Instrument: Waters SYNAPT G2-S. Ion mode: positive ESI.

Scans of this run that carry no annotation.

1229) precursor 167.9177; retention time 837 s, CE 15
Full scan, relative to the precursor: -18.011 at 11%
ProductMz | Intensity
104.4872 | 83
110.9600 | 100
112.9567 | 88
147.9134 | 78

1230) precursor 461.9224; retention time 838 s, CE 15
ProductMz | Intensity
138.0662 | 51
219.9704 | 46
226.2743 | 46
247.7898 | 58
316.2720 | 54
320.8080 | 49
322.2580 | 58
339.2082 | 63
360.7624 | 100
381.8382 | 51
387.7771 | 60
404.7746 | 65
404.7852 | 47
454.0573 | 89

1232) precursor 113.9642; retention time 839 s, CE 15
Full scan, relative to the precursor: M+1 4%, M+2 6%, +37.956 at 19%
ProductMz | Intensity
100.0261 | 63
101.9064 | 100
106.5778 | 39

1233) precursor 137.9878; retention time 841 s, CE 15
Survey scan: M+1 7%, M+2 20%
ProductMz | Intensity
123.0552 | 100

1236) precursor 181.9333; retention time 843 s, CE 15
ProductMz | Intensity
122.9140 | 73
124.8961 | 91
141.9806 | 100
155.1168 | 65

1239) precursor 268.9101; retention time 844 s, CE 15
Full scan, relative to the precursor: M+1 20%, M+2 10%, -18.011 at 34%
ProductMz | Intensity
110.1315 | 100
132.9022 | 29
148.9211 | 43
151.9202 | 33
156.8895 | 53
170.8988 | 31
180.9208 | 51
196.8649 | 31
198.8931 | 32
198.9270 | 35
199.8860 | 40
210.8964 | 38
249.2098 | 37
251.1303 | 31

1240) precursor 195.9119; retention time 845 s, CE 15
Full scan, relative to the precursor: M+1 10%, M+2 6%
ProductMz | Intensity
113.9639 | 74
114.9632 | 33
115.9566 | 26
118.8668 | 25
120.9535 | 94
121.1017 | 21
123.0463 | 37
135.9044 | 33
136.9322 | 37
138.9644 | 100
151.9284 | 19
157.2060 | 82
163.9427 | 31

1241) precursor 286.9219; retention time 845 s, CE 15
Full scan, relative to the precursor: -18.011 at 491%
ProductMz | Intensity
109.9806 | 13
144.1013 | 9
179.9145 | 11
186.8808 | 10
192.8717 | 9
209.8738 | 100
210.8757 | 40
221.8938 | 17
222.9097 | 14
223.9164 | 18
225.8669 | 11
227.8827 | 44
228.8823 | 10
253.8383 | 12

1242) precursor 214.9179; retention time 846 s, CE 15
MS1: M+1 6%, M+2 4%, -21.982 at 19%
ProductMz | Intensity
100.9323 | 44
102.0529 | 30
107.0885 | 56
112.8696 | 28
116.9341 | 32
118.9196 | 69
118.9238 | 56
119.9683 | 38
136.9338 | 100
157.9114 | 28
160.9219 | 28
176.8961 | 32
187.8522 | 28
209.8732 | 30

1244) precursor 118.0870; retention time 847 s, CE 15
ProductMz | Intensity
115.0616 | 100

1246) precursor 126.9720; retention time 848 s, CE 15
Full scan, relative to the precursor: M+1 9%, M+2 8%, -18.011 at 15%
ProductMz | Intensity
109.0374 | 100

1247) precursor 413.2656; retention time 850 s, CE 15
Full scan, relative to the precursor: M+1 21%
ProductMz | Intensity
205.8609 | 34
206.8845 | 34
249.8308 | 34
249.8372 | 66
265.8059 | 34
267.8440 | 40
283.8209 | 36
301.1416 | 43
302.8645 | 39
311.8363 | 60
314.8368 | 35
353.7670 | 36
354.8118 | 36
355.8017 | 100

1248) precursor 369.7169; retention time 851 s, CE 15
ProductMz | Intensity
134.9409 | 100
141.9684 | 89
156.0916 | 80
233.8546 | 94
234.8681 | 69
248.1717 | 86
258.8470 | 100
260.8094 | 94
265.8303 | 69
268.8228 | 69
271.3198 | 91
273.7953 | 77
296.8615 | 71
300.8816 | 69

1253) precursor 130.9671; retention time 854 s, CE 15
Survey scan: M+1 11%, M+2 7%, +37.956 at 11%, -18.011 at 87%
ProductMz | Intensity
115.0334 | 100

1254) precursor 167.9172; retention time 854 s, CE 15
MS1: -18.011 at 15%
ProductMz | Intensity
112.9545 | 79
142.0465 | 53
144.9651 | 100

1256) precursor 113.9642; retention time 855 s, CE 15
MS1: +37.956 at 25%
ProductMz | Intensity
102.0692 | 88
102.3791 | 62
110.6688 | 100

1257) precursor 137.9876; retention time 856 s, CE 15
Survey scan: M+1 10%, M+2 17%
ProductMz | Intensity
138.0542 | 100

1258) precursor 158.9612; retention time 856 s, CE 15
ProductMz | Intensity
144.0802 | 100

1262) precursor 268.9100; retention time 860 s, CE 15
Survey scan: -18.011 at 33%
ProductMz | Intensity
132.9040 | 66
148.9226 | 68
149.0676 | 96
149.9682 | 57
150.8930 | 100
160.8830 | 61
165.9533 | 46
180.9185 | 93
192.8698 | 90
198.9310 | 74
205.9329 | 45
210.8811 | 77
234.1860 | 54
234.8855 | 49

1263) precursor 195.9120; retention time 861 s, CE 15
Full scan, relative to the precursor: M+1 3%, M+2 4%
ProductMz | Intensity
112.9645 | 39
120.9090 | 27
120.9541 | 100
126.9006 | 18
134.9406 | 15
138.0650 | 12
138.9638 | 15
139.0642 | 26
140.8906 | 12
150.9637 | 16
154.1959 | 12
173.9337 | 13

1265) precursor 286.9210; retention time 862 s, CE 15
ProductMz | Intensity
150.9149 | 12
152.1358 | 13
185.9026 | 8
201.0787 | 9
205.8513 | 10
209.8718 | 100
210.8733 | 16
212.8679 | 8
220.8513 | 11
227.8782 | 9
227.8833 | 23
230.8735 | 12
242.8296 | 9
250.9086 | 22

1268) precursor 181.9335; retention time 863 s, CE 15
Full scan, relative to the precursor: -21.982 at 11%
ProductMz | Intensity
105.9885 | 90
113.1173 | 89
122.9132 | 32
125.0230 | 32
131.1088 | 48
139.1010 | 54
140.1225 | 31
141.1310 | 39
149.0043 | 100
149.9064 | 38
153.0727 | 38
156.0533 | 42
176.0688 | 31
178.9365 | 82

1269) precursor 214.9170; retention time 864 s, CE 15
ProductMz | Intensity
116.9328 | 55
118.9174 | 40
118.9209 | 87
132.8840 | 75
132.9121 | 61
136.9259 | 53
136.9307 | 74
145.9380 | 53
151.9234 | 42
155.0667 | 97
176.9003 | 44
195.9243 | 100

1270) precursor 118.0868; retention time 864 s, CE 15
ProductMz | Intensity
118.3216 | 100

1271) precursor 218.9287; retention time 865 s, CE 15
ProductMz | Intensity
115.0896 | 49
118.9193 | 34
132.9074 | 39
133.9117 | 43
134.9229 | 36
136.9323 | 100
138.9647 | 45
144.9708 | 37
152.0638 | 78
154.8965 | 33
161.1290 | 33
171.1516 | 37
201.0475 | 82
202.0754 | 59

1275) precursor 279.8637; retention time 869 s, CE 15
ProductMz | Intensity
116.9996 | 31
134.0935 | 35
156.8678 | 24
157.9042 | 32
173.0504 | 27
198.9299 | 25
201.0489 | 100
202.0530 | 33
203.8663 | 25
204.8587 | 25
220.8807 | 25
244.8088 | 29
249.1732 | 25
250.8126 | 26

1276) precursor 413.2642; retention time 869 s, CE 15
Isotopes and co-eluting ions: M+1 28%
ProductMz | Intensity
129.1024 | 53
135.1206 | 60
189.8658 | 42
248.8306 | 100
251.9472 | 80
265.8122 | 57
267.8396 | 98
312.8460 | 43
314.2874 | 45
332.2082 | 47
339.8239 | 68
339.8358 | 43
360.8514 | 45
362.8097 | 50

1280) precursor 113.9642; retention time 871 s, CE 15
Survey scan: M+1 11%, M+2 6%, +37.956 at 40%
ProductMz | Intensity
100.4606 | 33
100.4855 | 57
101.5547 | 49
107.5359 | 53
107.9221 | 96
109.6943 | 36
113.9669 | 100

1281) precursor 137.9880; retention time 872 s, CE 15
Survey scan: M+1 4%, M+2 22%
ProductMz | Intensity
110.3797 | 100
118.4240 | 55

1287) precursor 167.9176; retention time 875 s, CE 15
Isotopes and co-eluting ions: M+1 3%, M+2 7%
ProductMz | Intensity
101.0208 | 64
101.3259 | 100
127.0543 | 92
130.9667 | 72

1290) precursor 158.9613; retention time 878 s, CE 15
ProductMz | Intensity
117.0600 | 50
125.9877 | 55
128.0626 | 100

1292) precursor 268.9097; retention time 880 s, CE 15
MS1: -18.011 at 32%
ProductMz | Intensity
107.9781 | 88
115.9505 | 88
128.1612 | 67
140.9598 | 73
151.8266 | 90
180.9336 | 64
198.9306 | 62
205.9141 | 66
210.8807 | 100
212.8670 | 79
225.8369 | 67
233.0398 | 73
256.9482 | 86
258.8363 | 69

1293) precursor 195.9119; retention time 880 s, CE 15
ProductMz | Intensity
113.9617 | 50
116.9328 | 18
118.9191 | 10
120.9532 | 100
120.9615 | 13
136.0480 | 25
136.9306 | 19
180.9082 | 28

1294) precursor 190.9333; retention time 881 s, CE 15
ProductMz | Intensity
107.0497 | 57
115.9669 | 51
117.9476 | 24
119.0503 | 18
120.9528 | 35
132.8960 | 23
132.9028 | 100
136.9319 | 20
150.9158 | 20
150.9254 | 35
164.0685 | 35
168.9174 | 20
189.0928 | 27

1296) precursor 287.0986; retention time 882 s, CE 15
ProductMz | Intensity
157.8952 | 6
160.8844 | 7
180.9213 | 9
190.9620 | 6
193.8745 | 7
209.8737 | 100
210.8734 | 10
210.8800 | 7
211.8682 | 8
213.8689 | 7
227.8836 | 23
228.8839 | 7
245.8952 | 8
273.0663 | 6

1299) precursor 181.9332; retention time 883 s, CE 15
ProductMz | Intensity
107.9054 | 25
148.0394 | 47
149.9026 | 25
153.0701 | 63
164.0517 | 100
167.9940 | 40

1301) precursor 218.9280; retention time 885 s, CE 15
ProductMz | Intensity
118.9206 | 100
119.9642 | 58
120.9540 | 71
128.0643 | 31
132.9055 | 31
133.9148 | 56
136.9180 | 35
136.9290 | 48
139.9337 | 48
143.9110 | 62
145.0846 | 94
178.8947 | 50
201.0507 | 44
209.8715 | 65

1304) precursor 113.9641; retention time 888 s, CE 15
ProductMz | Intensity
103.7199 | 63
107.7705 | 73
109.7058 | 83
110.0219 | 100

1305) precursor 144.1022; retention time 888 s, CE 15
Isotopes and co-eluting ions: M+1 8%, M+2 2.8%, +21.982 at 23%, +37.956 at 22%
ProductMz | Intensity
108.4590 | 100
144.1012 | 65
144.1062 | 29

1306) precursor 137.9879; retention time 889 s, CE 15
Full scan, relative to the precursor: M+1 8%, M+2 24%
ProductMz | Intensity
114.9735 | 73
126.4764 | 91
130.2734 | 100
134.8583 | 54

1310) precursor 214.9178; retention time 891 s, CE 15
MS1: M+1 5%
ProductMz | Intensity
115.1321 | 50
116.8885 | 100
118.9214 | 85
123.8651 | 85
124.0282 | 67
130.9247 | 56
132.9046 | 98
135.9104 | 69
144.1328 | 58
177.0783 | 52
193.1729 | 71
201.7814 | 67
202.0532 | 62
207.2305 | 62

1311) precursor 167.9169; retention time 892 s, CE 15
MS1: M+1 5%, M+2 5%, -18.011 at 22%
ProductMz | Intensity
122.9691 | 100
124.9346 | 69
135.0302 | 59
152.8323 | 97

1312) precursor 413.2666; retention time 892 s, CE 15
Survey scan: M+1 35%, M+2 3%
ProductMz | Intensity
214.0052 | 41
224.9136 | 51
243.1900 | 100
249.8404 | 46
251.8695 | 48
256.8212 | 43
259.8028 | 55
266.8440 | 45
272.7888 | 58
296.8295 | 57
308.8291 | 42
339.8283 | 49
357.8003 | 48
389.0875 | 48

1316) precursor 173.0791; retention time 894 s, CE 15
ProductMz | Intensity
112.9195 | 43
114.9336 | 45
116.9329 | 47
142.0140 | 38
142.8246 | 74
145.0866 | 55
147.8331 | 50
151.8282 | 69
153.9340 | 43
159.1042 | 100

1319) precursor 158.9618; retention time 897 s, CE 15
ProductMz | Intensity
159.1158 | 100

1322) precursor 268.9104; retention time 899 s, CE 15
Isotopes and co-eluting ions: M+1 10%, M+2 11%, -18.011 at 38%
ProductMz | Intensity
109.1024 | 50
111.0331 | 100
119.1279 | 62
153.9149 | 72
154.1774 | 59
156.8913 | 55
166.9323 | 69
178.9109 | 47
182.9362 | 84
192.8699 | 73
210.8791 | 96
218.0298 | 50
225.9028 | 60
228.9812 | 64

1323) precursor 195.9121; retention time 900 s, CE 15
ProductMz | Intensity
120.9542 | 57
121.9542 | 17
122.9518 | 52
122.9569 | 30
122.9696 | 16
136.9338 | 15
138.0687 | 19
138.9635 | 100
149.9333 | 19
156.9696 | 15
